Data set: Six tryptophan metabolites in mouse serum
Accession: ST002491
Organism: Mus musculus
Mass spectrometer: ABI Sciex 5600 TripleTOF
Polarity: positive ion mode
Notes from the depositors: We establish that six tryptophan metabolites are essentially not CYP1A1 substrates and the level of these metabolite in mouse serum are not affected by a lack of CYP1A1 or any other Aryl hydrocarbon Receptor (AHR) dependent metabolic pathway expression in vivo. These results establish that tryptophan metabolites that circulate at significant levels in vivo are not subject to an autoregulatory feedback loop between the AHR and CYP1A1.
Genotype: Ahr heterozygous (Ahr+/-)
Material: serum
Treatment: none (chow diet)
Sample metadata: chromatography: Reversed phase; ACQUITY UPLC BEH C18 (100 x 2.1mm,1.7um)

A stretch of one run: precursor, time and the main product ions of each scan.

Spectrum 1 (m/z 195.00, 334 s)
vs >70%: 92.060 / 149.101 / 177.089
s 30-70%: 91.055
m 10-30%: 77.039 / 81.960 / 117.066 / 165.080
w <10%: 55.932

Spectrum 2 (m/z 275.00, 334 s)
vs >70%: 118.066 / 152.047 / 157.107 / 171.106 / 185.964
s 30-70%: 239.007
m 10-30%: 221.117

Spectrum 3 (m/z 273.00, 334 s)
vs >70%: 153.986 / 238.065 / 256.078
s 30-70%: 197.026 / 209.069 / 238.084
m 10-30%: 152.991 / 170.023

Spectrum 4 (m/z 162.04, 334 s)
vs >70%: 73.028
s 30-70%: 116.071
m 10-30%: 70.067 / 134.076
w <10%: 116.056 / 117.054 / 144.065

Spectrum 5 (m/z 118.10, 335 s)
vs >70%: 58.065
s 30-70%: 59.073 / 71.928 / 72.937
m 10-30%: 55.933 / 56.941 / 89.940
w <10%: 58.895 / 76.932

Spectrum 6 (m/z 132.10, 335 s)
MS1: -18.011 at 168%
vs >70%: 86.095
s 30-70%: 90.902 / 132.102
m 10-30%: 55.934 / 62.928 / 71.930 / 72.935 / 73.938 / 77.037 / 90.910
w <10%: 51.023 / 89.938 / 104.047 / 113.960

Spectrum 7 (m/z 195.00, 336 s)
vs >70%: 77.038 / 136.046 / 149.095
s 30-70%: 79.057 / 135.048 / 149.074 / 163.075
m 10-30%: 105.030 / 135.039

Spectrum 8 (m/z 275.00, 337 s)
vs >70%: 169.014

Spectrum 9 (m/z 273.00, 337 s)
vs >70%: 152.984 / 238.070
s 30-70%: 144.976 / 153.995 / 256.084
m 10-30%: 55.932 / 68.048 / 122.989 / 126.978 / 170.020 / 232.014 / 232.030
w <10%: 168.867 / 169.023

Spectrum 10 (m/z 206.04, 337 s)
vs >70%: 73.027 / 147.064 / 160.069

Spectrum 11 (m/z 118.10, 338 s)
vs >70%: 58.065
s 30-70%: 71.929 / 72.937
m 10-30%: 55.933 / 59.073 / 89.939
w <10%: 58.085 / 65.039 / 76.932 / 103.056 / 116.058

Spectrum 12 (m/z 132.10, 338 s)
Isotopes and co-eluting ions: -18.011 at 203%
vs >70%: 90.902
s 30-70%: 72.936
m 10-30%: 62.927 / 71.927 / 73.937 / 86.096 / 89.936
w <10%: 51.021 / 55.936 / 90.942 / 103.955 / 104.048 / 104.056 / 113.956

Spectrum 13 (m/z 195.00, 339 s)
vs >70%: 163.077
s 30-70%: 121.063 / 135.043 / 136.048 / 177.055
m 10-30%: 91.060 / 95.048 / 131.086 / 149.080

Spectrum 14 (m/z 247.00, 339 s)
vs >70%: 156.046

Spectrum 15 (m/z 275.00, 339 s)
vs >70%: 233.979
s 30-70%: 185.958 / 212.172 / 221.130
m 10-30%: 119.089

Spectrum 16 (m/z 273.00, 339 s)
vs >70%: 164.864

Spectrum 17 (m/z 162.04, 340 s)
vs >70%: 73.028
s 30-70%: 116.070
m 10-30%: 70.064
w <10%: 55.934 / 89.936 / 92.054 / 98.963 / 134.067 / 144.062

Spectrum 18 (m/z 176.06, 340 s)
vs >70%: 93.901

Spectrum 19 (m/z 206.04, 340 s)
vs >70%: 73.030

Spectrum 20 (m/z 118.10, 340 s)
vs >70%: 58.064
s 30-70%: 59.071 / 72.937
m 10-30%: 55.934 / 71.928 / 89.937
w <10%: 56.944 / 76.931

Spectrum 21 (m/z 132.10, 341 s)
vs >70%: 90.902
s 30-70%: 86.095
m 10-30%: 55.933 / 71.928 / 72.937 / 73.936 / 77.038
w <10%: 51.025 / 56.935 / 62.925 / 89.939 / 90.937 / 104.044 / 113.955

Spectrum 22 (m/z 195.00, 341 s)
vs >70%: 163.072
s 30-70%: 79.053
m 10-30%: 55.018 / 149.097

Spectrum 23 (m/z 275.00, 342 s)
vs >70%: 132.966 / 257.142
s 30-70%: 113.935 / 139.008 / 211.065

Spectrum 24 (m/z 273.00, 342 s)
vs >70%: 120.048 / 185.908 / 213.055 / 255.079
s 30-70%: 84.077 / 96.955 / 112.969 / 163.047 / 214.048
m 10-30%: 111.044 / 213.068

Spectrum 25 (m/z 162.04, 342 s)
vs >70%: 73.027
s 30-70%: 116.071
m 10-30%: 70.066
w <10%: 72.937 / 117.059

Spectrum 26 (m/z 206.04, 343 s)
vs >70%: 55.932 / 73.028 / 188.069
s 30-70%: 131.924 / 160.109

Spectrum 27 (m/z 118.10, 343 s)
vs >70%: 58.065
s 30-70%: 55.934 / 59.074 / 72.936
m 10-30%: 71.928 / 89.938
w <10%: 59.931 / 72.075 / 76.929 / 100.944

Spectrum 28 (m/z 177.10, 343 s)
vs >70%: 149.023
s 30-70%: 55.933
m 10-30%: 65.038 / 91.058 / 117.935 / 130.922 / 131.088 / 148.909 / 158.963
w <10%: 72.938 / 77.039 / 90.905 / 94.900 / 96.955

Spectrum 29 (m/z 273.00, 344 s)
vs >70%: 96.958 / 139.011 / 183.067
s 30-70%: 67.057 / 111.045 / 158.957
m 10-30%: 123.044

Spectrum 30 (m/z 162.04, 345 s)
vs >70%: 73.028
m 10-30%: 116.067
w <10%: 70.064 / 98.961
